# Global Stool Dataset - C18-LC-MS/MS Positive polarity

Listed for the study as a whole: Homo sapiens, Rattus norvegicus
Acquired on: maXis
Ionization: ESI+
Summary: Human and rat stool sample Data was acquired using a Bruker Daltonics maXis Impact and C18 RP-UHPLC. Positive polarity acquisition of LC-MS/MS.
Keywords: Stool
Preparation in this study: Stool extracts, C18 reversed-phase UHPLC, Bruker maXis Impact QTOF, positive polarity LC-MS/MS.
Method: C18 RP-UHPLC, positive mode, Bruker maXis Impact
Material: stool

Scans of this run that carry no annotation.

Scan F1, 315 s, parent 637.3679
60-100%: 133.0850; 177.1106
25-60%: 144.0762; 166.0886
5-25%: 309.0496; 221.1371; 345.1412; 188.1009; 146.0919; 155.0963

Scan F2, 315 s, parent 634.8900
60-100%: 133.0853; 177.1110
25-60%: 221.1355; 144.0758; 166.0883
5-25%: 633.3331; 124.0797; 509.2089; 508.2034; 309.0479

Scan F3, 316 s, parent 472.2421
60-100%: 180.1008
5-25%: 347.1576; 303.1682; 181.1040; 168.0638; 191.1059
0-5%: 469.3054; 124.0745; 331.0714; 304.1727

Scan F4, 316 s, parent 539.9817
60-100%: 133.0848
25-60%: 177.1108; 113.0593; 137.0592
5-25%: 155.0679; 111.0430; 180.0999; 239.1476; 199.0949; 166.0860

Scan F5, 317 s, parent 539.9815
60-100%: 133.0851
25-60%: 177.1104
5-25%: 137.0585; 155.0683; 180.1008; 222.1106; 99.0434; 113.0594; 111.0422; 239.1472

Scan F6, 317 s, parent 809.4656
60-100%: 133.0848; 177.1105
5-25%: 806.9324; 180.0990; 287.1445; 331.1747; 243.1195; 393.2005; 430.3306; 300.1546

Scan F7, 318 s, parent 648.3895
60-100%: 133.0843
25-60%: 177.1112; 124.0796; 102.0671
5-25%: 155.0980; 221.1365; 146.0927; 180.1005; 199.1237; 137.0596

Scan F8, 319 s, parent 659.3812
60-100%: 133.0856; 177.1112; 144.0758
25-60%: 486.0886; 166.0879
5-25%: 309.0481; 221.1377; 146.0910; 102.0681; 487.0992

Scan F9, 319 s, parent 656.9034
60-100%: 133.0850; 177.1106
25-60%: 144.0761; 486.0922; 655.3462; 221.1371; 102.0657; 309.0466
5-25%: 468.0778; 124.0796

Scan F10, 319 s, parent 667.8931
60-100%: 133.0852
25-60%: 144.0757; 177.1099; 166.0891; 180.0997; 343.1627; 309.0503; 221.1382
5-25%: 155.0972; 124.0802

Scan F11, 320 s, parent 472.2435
60-100%: 180.1015
5-25%: 347.1597; 181.1046; 303.1689; 168.0648; 348.1625
0-5%: 124.0751; 304.1728

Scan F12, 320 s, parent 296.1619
60-100%: 124.0749; 285.1586; 110.0593
25-60%: 211.1225; 164.0696; 125.0819; 136.0753; 225.1389
5-25%: 212.1287; 270.1349

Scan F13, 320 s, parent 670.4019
60-100%: 133.0851
25-60%: 177.1114; 102.0670
5-25%: 180.1004; 124.0806; 146.0923; 343.1636; 155.0976; 303.1688; 175.0943

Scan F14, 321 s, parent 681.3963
60-100%: 133.0850
25-60%: 177.1120; 144.0763; 309.0488
5-25%: 221.1381; 166.0895; 102.0667; 188.1026; 175.0948; 155.0980

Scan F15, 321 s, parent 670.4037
60-100%: 133.0859
25-60%: 177.1113; 180.1009; 343.1630
5-25%: 124.0794; 102.0668; 303.1694; 221.1366; 146.0924; 166.0883

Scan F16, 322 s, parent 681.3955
60-100%: 133.0848
25-60%: 177.1108; 144.0758; 166.0877
5-25%: 309.0492; 221.1401; 134.0888; 102.0678; 677.8699; 188.1041

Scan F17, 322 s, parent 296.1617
60-100%: 124.0751; 285.1584
25-60%: 211.1219; 110.0596; 136.0751; 125.0821; 164.0706; 225.1373; 283.1419; 271.1432

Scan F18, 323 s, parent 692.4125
60-100%: 133.0848; 177.1104
25-60%: 124.0789
5-25%: 155.0970; 102.0664; 146.0923; 309.0464; 144.0755; 221.1357; 166.0888

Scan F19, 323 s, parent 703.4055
60-100%: 133.0848; 177.1101
25-60%: 144.0758; 166.0887; 221.1359
5-25%: 309.0474; 188.1013; 180.0997; 155.0969; 134.0889

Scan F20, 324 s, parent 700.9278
60-100%: 133.0846; 177.1110
25-60%: 309.0470; 180.0990; 144.0758; 575.1898; 155.0981
5-25%: 221.1360; 699.3730; 166.0882

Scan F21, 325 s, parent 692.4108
60-100%: 133.0842
25-60%: 177.1095
5-25%: 102.0656; 124.0788; 146.0911; 155.0971; 175.0953; 166.0873; 134.0873; 180.0993

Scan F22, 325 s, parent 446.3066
60-100%: 446.3067
25-60%: 249.1819
5-25%: 231.1714; 121.0991; 144.0989; 351.2108; 213.1614; 250.1837; 151.1102; 166.0854

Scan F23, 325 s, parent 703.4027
60-100%: 133.0848; 177.1110; 180.0991
25-60%: 303.1673; 144.0756; 166.0866; 221.1365; 102.0662
5-25%: 576.1826; 309.0451

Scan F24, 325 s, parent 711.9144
60-100%: 133.0840; 177.1101
5-25%: 155.0959; 144.0763; 146.0917; 124.0785; 180.0984; 166.0889; 221.1369; 102.0657

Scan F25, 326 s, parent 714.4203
60-100%: 133.0838
25-60%: 177.1089; 102.0655
5-25%: 124.0781; 155.0963; 180.0993; 146.0907; 221.1324; 303.1654; 144.0745

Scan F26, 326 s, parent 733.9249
60-100%: 133.0836; 177.1090
25-60%: 144.0747; 166.0867; 309.0459; 188.0991
5-25%: 221.1340; 210.1129; 425.1269; 180.1000

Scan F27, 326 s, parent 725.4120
60-100%: 133.0836; 177.1089
25-60%: 144.0740; 166.0873; 221.1337; 309.0453
5-25%: 102.0646; 188.0998; 155.0942; 252.0824

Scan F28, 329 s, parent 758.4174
60-100%: 758.4187
5-25%: 133.0842; 177.1089; 144.0744; 166.0866; 188.0993; 309.0457; 755.4047; 232.1259; 210.1123

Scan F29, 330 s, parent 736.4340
60-100%: 133.0834
25-60%: 177.1088
5-25%: 491.2107; 102.0649; 155.0961; 425.1277; 180.0983; 124.0795; 221.1346; 303.1679

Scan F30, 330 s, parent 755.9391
60-100%: 133.0838; 177.1087
25-60%: 144.0754
5-25%: 166.0890; 309.0478; 221.1351; 155.0965; 210.1123; 102.0663; 188.0996

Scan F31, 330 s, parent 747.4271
60-100%: 180.0993; 303.1659
25-60%: 133.0838
5-25%: 304.1700; 317.1080; 177.1098; 181.1025; 144.0745; 442.1920; 166.0872

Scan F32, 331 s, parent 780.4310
60-100%: 780.4318
5-25%: 133.0837; 144.0743; 177.1094; 166.0872; 777.4193; 188.1010; 309.0456
0-5%: 210.1145; 221.1339

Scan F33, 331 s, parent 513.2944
60-100%: 133.0838; 177.1093
25-60%: 124.0786; 102.0655; 309.0462; 144.0743
5-25%: 221.1344; 166.0868; 437.2318; 349.1820

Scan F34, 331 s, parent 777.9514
60-100%: 133.0840; 177.1097
25-60%: 309.0454; 166.0878; 144.0745
5-25%: 221.1352; 188.1005; 210.1120; 180.0983; 232.1246

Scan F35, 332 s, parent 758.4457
60-100%: 133.0837
25-60%: 177.1085
5-25%: 102.0669; 180.0980; 155.0956; 303.1668; 221.1345; 124.0793; 309.0485; 188.1001

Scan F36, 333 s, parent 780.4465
60-100%: 133.0848; 780.4353; 177.1108
5-25%: 102.0670; 124.0788; 144.0749; 146.0919; 117.0899; 221.1373; 155.0969

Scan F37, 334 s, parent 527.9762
60-100%: 133.0855
25-60%: 177.1115; 102.0681; 144.0760; 124.0800; 309.0491
5-25%: 146.0943; 221.1374; 180.1008; 166.0884

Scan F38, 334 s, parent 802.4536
60-100%: 802.4527
25-60%: 177.1111; 133.0853
5-25%: 144.0767; 166.0888; 188.1026; 309.0495; 199.1235; 221.1382; 175.0963

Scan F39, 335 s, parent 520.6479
60-100%: 133.0855
25-60%: 177.1108; 102.0666; 294.1114; 124.0786
5-25%: 146.0936; 144.0756; 107.0483; 155.0983; 484.1141

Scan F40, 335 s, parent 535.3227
60-100%: 133.0852
25-60%: 102.0668; 177.1113; 124.0799
5-25%: 146.0930; 155.0977; 514.1206; 111.0731; 178.1155; 221.1358

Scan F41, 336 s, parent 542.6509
60-100%: 133.0847
25-60%: 177.1113; 102.0669; 144.0757
5-25%: 124.0802; 309.0489; 166.0881; 146.0932; 349.1815; 528.1001

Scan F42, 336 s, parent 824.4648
60-100%: 824.4653
25-60%: 133.0846
5-25%: 144.0763; 177.1112; 166.0891; 188.1015; 309.0497; 221.1371; 821.4604
0-5%: 821.9590

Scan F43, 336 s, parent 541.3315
60-100%: 133.0851
25-60%: 177.1110; 124.0800; 102.0667; 144.0754; 146.0927
5-25%: 309.0506; 221.1373; 166.0887; 437.2329

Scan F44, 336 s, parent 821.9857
60-100%: 133.0853; 177.1109
25-60%: 166.0887; 144.0759; 309.0481
5-25%: 221.1367; 188.1024; 102.0658; 146.0917; 124.0814

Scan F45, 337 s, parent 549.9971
60-100%: 133.0853; 274.1425
25-60%: 177.1111; 102.0669; 124.0798
5-25%: 146.0918; 275.1464; 155.0982; 189.0536; 144.0763

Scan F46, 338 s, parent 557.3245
60-100%: 133.0850; 235.0948; 177.0534; 177.1111
25-60%: 102.0666; 144.0754; 175.0379; 124.0793
5-25%: 146.0924; 145.0280

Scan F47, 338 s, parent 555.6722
60-100%: 133.0853; 235.0954; 177.0534
25-60%: 177.1111; 175.0380; 124.0794; 102.0670
5-25%: 309.0480; 145.0279; 144.0757

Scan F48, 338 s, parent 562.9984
60-100%: 133.0847; 177.1108
25-60%: 144.0755; 166.0880; 102.0664; 309.0481; 124.0804
5-25%: 221.1362; 146.0927; 180.1008

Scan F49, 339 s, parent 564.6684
60-100%: 133.0852
25-60%: 177.1109; 102.0667; 124.0798
5-25%: 146.0926; 155.0979; 144.0766; 221.1365; 175.0955; 180.0999

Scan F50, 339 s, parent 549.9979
60-100%: 133.0849
25-60%: 102.0667; 177.1108; 124.0793
5-25%: 146.0920; 274.1418; 155.0998; 144.0753; 180.1014; 166.0879

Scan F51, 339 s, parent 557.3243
60-100%: 235.0953; 177.0531; 175.0380; 133.0850
25-60%: 203.0692; 177.1117; 217.0855; 145.0276
5-25%: 309.0496; 124.0798

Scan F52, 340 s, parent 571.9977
60-100%: 133.0853
25-60%: 177.1113; 317.1116; 124.0801; 102.0666
5-25%: 144.0755; 146.0928; 166.0884; 309.0499; 221.1374

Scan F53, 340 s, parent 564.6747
60-100%: 133.0853
25-60%: 102.0672; 177.1116; 124.0797
5-25%: 146.0935; 155.0984; 144.0760; 134.0896; 111.0716; 180.1016

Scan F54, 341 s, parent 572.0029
60-100%: 317.1127; 133.0854; 177.1114
25-60%: 102.0677; 309.0488; 124.0806; 299.1025
5-25%: 130.0650; 144.0764; 155.0987

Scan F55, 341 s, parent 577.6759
60-100%: 133.0854
25-60%: 177.1115; 102.0675; 124.0804
5-25%: 155.0979; 146.0924; 166.0887; 221.1375; 144.0758; 117.0901

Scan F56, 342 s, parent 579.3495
60-100%: 133.0850
25-60%: 102.0675; 177.1111; 124.0796
5-25%: 146.0927; 155.0977; 144.0747; 134.0892; 221.1386; 111.0722

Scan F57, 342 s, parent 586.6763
60-100%: 133.0853; 177.1111
25-60%: 102.0671; 144.0753; 309.0498
5-25%: 124.0796; 146.0918; 166.0887; 221.1366; 155.0984

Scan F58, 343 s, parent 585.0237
60-100%: 133.0851; 177.1108
25-60%: 144.0755; 309.0483; 102.0672; 124.0798
5-25%: 166.0883; 221.1370; 155.0985; 146.0921

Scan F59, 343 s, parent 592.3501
60-100%: 133.0851
25-60%: 177.1109; 102.0667; 343.1629
5-25%: 124.0798; 155.0974; 144.0757; 146.0925; 166.0887; 188.1016

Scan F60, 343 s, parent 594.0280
60-100%: 133.0859
25-60%: 102.0674; 177.1124; 124.0807
5-25%: 146.0938; 343.1662; 155.0990; 144.0771; 221.1380; 344.1685

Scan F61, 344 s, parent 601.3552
60-100%: 133.0860; 177.1122
25-60%: 102.0679; 124.0808; 144.0771; 309.0510
5-25%: 166.0896; 146.0937; 221.1398; 155.0989

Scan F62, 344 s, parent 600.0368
60-100%: 133.0861; 177.1121
25-60%: 124.0798; 309.0502; 144.0770; 102.0675
5-25%: 146.0933; 166.0887; 168.1062; 155.0984

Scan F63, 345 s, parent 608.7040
60-100%: 180.1028; 133.0864
25-60%: 303.1726; 177.1128; 102.0677; 124.0805
5-25%: 146.0939; 155.0992; 181.1055; 304.1744

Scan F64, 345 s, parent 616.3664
60-100%: 133.0865; 177.1130
25-60%: 144.0775; 329.1144; 102.0678
5-25%: 124.0812; 146.0941; 494.1935; 309.0521; 166.0899

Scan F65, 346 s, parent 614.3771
60-100%: 133.0864; 177.1126
25-60%: 124.0809; 102.0682; 144.0774; 309.0512
5-25%: 146.0943; 221.1388; 461.1871; 166.0895

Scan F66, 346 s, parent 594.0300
60-100%: 133.0862
25-60%: 343.1658; 177.1129; 102.0676; 124.0816; 461.1886; 460.2031
5-25%: 146.0942; 344.1705; 144.0788

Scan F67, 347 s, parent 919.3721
60-100%: 460.1898
25-60%: 461.1828
5-25%: 443.1627; 462.1820
0-5%: 444.1640; 478.1988

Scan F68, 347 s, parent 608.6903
60-100%: 180.0981
25-60%: 133.0831; 303.1642; 177.1085
5-25%: 124.0763; 102.0652; 155.0960; 181.1020; 146.0897; 304.1674

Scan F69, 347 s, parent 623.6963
60-100%: 133.0831; 622.0176
25-60%: 177.1088; 102.0653; 124.0778
5-25%: 155.0962; 146.0907; 539.9941; 144.0740; 168.1038

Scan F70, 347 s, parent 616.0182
60-100%: 133.0833; 177.1084
25-60%: 329.1056; 102.0648; 460.1875; 494.1831; 309.0432; 124.0778; 144.0725; 166.0860

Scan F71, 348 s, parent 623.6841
60-100%: 622.0014; 133.0798
25-60%: 177.1036; 102.0629; 124.0746
5-25%: 539.9825; 146.0863; 144.0699; 155.0924; 166.0808

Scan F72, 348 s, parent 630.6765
60-100%: 133.0796; 177.1038
25-60%: 144.0706; 309.0372; 102.0626; 124.0744; 166.0813
5-25%: 146.0868; 221.1275; 155.0920

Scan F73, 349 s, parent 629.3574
60-100%: 133.0797; 177.1036
25-60%: 309.0363; 124.0742; 144.0704; 102.0628
5-25%: 166.0816; 155.0920; 146.0882; 221.1287

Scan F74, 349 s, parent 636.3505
60-100%: 133.0797; 177.1037
25-60%: 102.0625; 124.0745
5-25%: 146.0869; 155.0921; 144.0702; 309.0355; 221.1283; 166.0804

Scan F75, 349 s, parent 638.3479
60-100%: 133.0796
25-60%: 177.1040; 102.0629; 124.0746
5-25%: 146.0872; 155.0911; 309.0360; 144.0705; 221.1265; 166.0815

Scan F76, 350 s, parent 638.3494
60-100%: 133.0777
25-60%: 102.0613; 177.1011; 124.0729
5-25%: 146.0851; 155.0890; 221.1237; 309.0330; 166.0786; 168.0964

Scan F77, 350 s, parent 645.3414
60-100%: 133.0780; 177.1013
25-60%: 309.0323; 144.0679; 124.0729; 166.0783; 102.0615
5-25%: 146.0845; 155.0897; 221.1254

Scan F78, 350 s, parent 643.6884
60-100%: 133.0778
25-60%: 177.1010; 309.0323; 124.0728; 144.0673; 102.0615
5-25%: 146.0842; 155.0903; 166.0797; 221.1242

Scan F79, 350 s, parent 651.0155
60-100%: 133.0779; 177.1010
25-60%: 102.0610; 124.0729
5-25%: 146.0845; 155.0897; 144.0677; 166.0793; 221.1252; 309.0312

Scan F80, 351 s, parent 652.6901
60-100%: 133.0779
25-60%: 177.1015; 102.0612; 124.0729
5-25%: 155.0889; 146.0847; 144.0684; 309.0305; 117.0837; 166.0804

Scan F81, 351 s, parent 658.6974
60-100%: 133.0776; 177.1019
25-60%: 144.0685; 166.0792; 309.0332; 124.0730; 102.0607
5-25%: 146.0835; 155.0898; 188.0891

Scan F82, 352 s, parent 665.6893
60-100%: 133.0780
25-60%: 177.1013; 102.0612; 124.0732
5-25%: 146.0849; 155.0891; 166.0797; 309.0319; 144.0685; 221.1251

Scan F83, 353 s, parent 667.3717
60-100%: 133.0793
25-60%: 177.1036; 102.0629; 124.0746; 146.0873
5-25%: 155.0920; 144.0692; 309.0346; 166.0809; 221.1278

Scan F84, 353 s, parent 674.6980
60-100%: 133.0796; 177.1035
25-60%: 144.0697; 124.0743; 309.0357; 146.0860; 102.0627; 166.0817
5-25%: 221.1273; 188.0928

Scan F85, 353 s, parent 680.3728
60-100%: 133.0793; 177.1031
25-60%: 124.0739; 144.0693
5-25%: 102.0626; 155.0917; 146.0868; 166.0809; 309.0356; 221.1277

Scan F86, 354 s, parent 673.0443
60-100%: 133.0792; 177.1027
25-60%: 309.0351; 102.0628; 124.0741; 144.0703; 146.0865; 166.0823; 221.1279
5-25%: 155.0917

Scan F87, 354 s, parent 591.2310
60-100%: 456.2033
25-60%: 457.2060; 266.0886
5-25%: 308.1340; 396.1470; 438.1927; 482.1805; 292.1036; 267.0929; 458.2093

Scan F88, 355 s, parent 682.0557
60-100%: 133.0810
25-60%: 177.1057; 102.0642; 124.0759; 146.0880
5-25%: 155.0932; 221.1305; 144.0715; 309.0400; 166.0833

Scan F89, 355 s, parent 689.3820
60-100%: 133.0809; 177.1064
25-60%: 144.0716; 309.0393; 166.0843; 124.0755; 146.0882
5-25%: 102.0645; 466.1850; 221.1311

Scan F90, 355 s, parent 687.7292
60-100%: 133.0812; 177.1063
25-60%: 309.0400; 144.0712; 124.0762; 166.0840; 146.0885; 102.0636
5-25%: 221.1310; 155.0934

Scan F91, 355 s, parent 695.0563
60-100%: 466.1866; 133.0812
25-60%: 177.1060; 440.2081; 467.1892; 102.0637; 124.0759
5-25%: 146.0884; 144.0714; 441.2108

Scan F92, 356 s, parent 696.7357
60-100%: 133.0824; 466.1898
25-60%: 177.1076; 102.0648; 467.1936; 124.0770; 440.2105
5-25%: 146.0894; 155.0946; 441.2149

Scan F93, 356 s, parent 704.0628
60-100%: 133.0823; 177.1070
25-60%: 166.0844; 309.0424; 144.0731
5-25%: 124.0769; 102.0648; 146.0889; 221.1318; 155.0951

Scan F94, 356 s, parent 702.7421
60-100%: 133.0825; 177.1076
25-60%: 309.0418; 144.0732; 166.0853; 124.0765
5-25%: 155.0956; 221.1319; 146.0898; 102.0651

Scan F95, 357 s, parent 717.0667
60-100%: 133.0823; 177.1071
25-60%: 144.0725; 166.0851; 124.0769
5-25%: 188.0971; 102.0650; 146.0894; 221.1337; 309.0418

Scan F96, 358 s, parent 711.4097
60-100%: 133.0820
25-60%: 177.1068; 102.0643; 124.0770
5-25%: 146.0898; 155.0953; 166.0840; 309.0431; 199.1189; 221.1310

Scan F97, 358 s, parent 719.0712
60-100%: 133.0822; 177.1067
25-60%: 309.0426; 146.0890; 102.0637; 144.0731; 124.0769
5-25%: 166.0836; 155.0942; 188.0977

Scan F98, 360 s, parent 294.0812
60-100%: 220.0462; 149.0107
25-60%: 184.0691
5-25%: 222.0444; 185.0758; 151.0078; 248.0377; 157.0840; 150.0158; 221.0485

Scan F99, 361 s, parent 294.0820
60-100%: 220.0462; 149.0115
25-60%: 184.0713
5-25%: 248.0410; 222.0435; 185.0779; 151.0079; 221.0492; 157.0827; 156.0768

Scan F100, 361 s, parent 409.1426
60-100%: 208.0550; 206.0317; 238.0572; 220.0469
25-60%: 334.0758; 294.0821; 170.0557; 377.1171; 165.0056
5-25%: 208.0283

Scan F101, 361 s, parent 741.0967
60-100%: 133.0819; 177.1073
25-60%: 124.0769; 102.0653
5-25%: 155.0950; 144.0722; 146.0901; 238.0599; 166.0845; 180.0972

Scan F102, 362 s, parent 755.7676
60-100%: 133.0824
25-60%: 177.1073; 124.0768; 146.0888
5-25%: 155.0951; 102.0650; 238.0557; 221.1303; 180.0979; 168.1017

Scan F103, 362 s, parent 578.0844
60-100%: 133.0823
25-60%: 102.0648; 177.1072; 124.0769
5-25%: 146.0894; 155.0945; 144.0727; 221.1324; 309.0410; 166.0836

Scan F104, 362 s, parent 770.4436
60-100%: 133.0822; 177.1073
25-60%: 124.0769; 102.0649
5-25%: 155.0941; 146.0895; 144.0724; 221.1321; 188.0973; 134.0851

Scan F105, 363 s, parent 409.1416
60-100%: 206.0311; 208.0547; 238.0565; 220.0461
25-60%: 334.0748; 170.0551; 294.0815; 377.1161; 208.0283; 165.0054

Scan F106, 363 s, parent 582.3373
60-100%: 133.0823
25-60%: 177.1071; 102.0647; 124.0765
5-25%: 144.0727; 146.0892; 155.0949; 221.1322; 166.0846; 309.0427

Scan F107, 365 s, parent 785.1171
60-100%: 133.0816; 177.1069
25-60%: 124.0767; 102.0647; 155.0940
5-25%: 146.0886; 221.1319; 168.1020; 199.1191; 144.0722

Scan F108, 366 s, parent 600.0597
60-100%: 133.0736
25-60%: 102.0581; 177.0958; 124.0693
5-25%: 146.0804; 155.0844; 221.1178; 175.0791
0-5%: 134.0766; 111.0623

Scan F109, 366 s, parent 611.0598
60-100%: 133.0739
25-60%: 102.0583; 177.0962; 124.0692
5-25%: 146.0804; 155.0842; 221.1185; 168.0910; 144.0634; 134.0766

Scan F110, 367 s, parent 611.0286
60-100%: 133.0658
25-60%: 102.0522; 177.0849; 124.0616
5-25%: 146.0711; 155.0752; 221.1040; 180.0747; 134.0688; 168.0815

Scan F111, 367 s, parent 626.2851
60-100%: 133.0657
25-60%: 177.0853; 102.0521; 124.0618; 146.0716
5-25%: 144.0547; 155.0754; 221.1046; 166.0641; 168.0815

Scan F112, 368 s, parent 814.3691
60-100%: 133.0657; 177.0846
25-60%: 102.0517
5-25%: 124.0617; 146.0711; 221.1052; 155.0754; 144.0548; 199.0953; 188.0754

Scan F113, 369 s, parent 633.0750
60-100%: 133.0736
25-60%: 102.0580; 177.0954; 124.0688
5-25%: 146.0794; 155.0840; 221.1173; 134.0765; 117.0799; 168.0907

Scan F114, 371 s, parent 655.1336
60-100%: 133.0836
25-60%: 102.0658; 177.1089; 124.0784
5-25%: 146.0912; 155.0961; 221.1340; 168.1031; 175.0922
0-5%: 134.0870

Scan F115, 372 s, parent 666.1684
60-100%: 133.0890
25-60%: 177.1160; 102.0697; 124.0832; 146.0967
5-25%: 155.1020; 221.1425; 168.1099; 117.0931; 175.0997

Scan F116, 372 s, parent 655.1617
60-100%: 133.0887; 102.0695
25-60%: 177.1156; 124.0832; 146.0966
5-25%: 155.1022; 221.1427; 168.1097; 175.0996; 134.0919

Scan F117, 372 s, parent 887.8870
60-100%: 133.0889
25-60%: 177.1155; 124.0830; 102.0693; 146.0966
5-25%: 155.1019; 221.1424; 199.1288; 175.0986; 168.1098

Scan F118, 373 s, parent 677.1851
60-100%: 133.0909
25-60%: 102.0714; 177.1183; 124.0847; 146.0987
5-25%: 155.1042; 221.1460; 168.1116; 117.0950; 131.0743
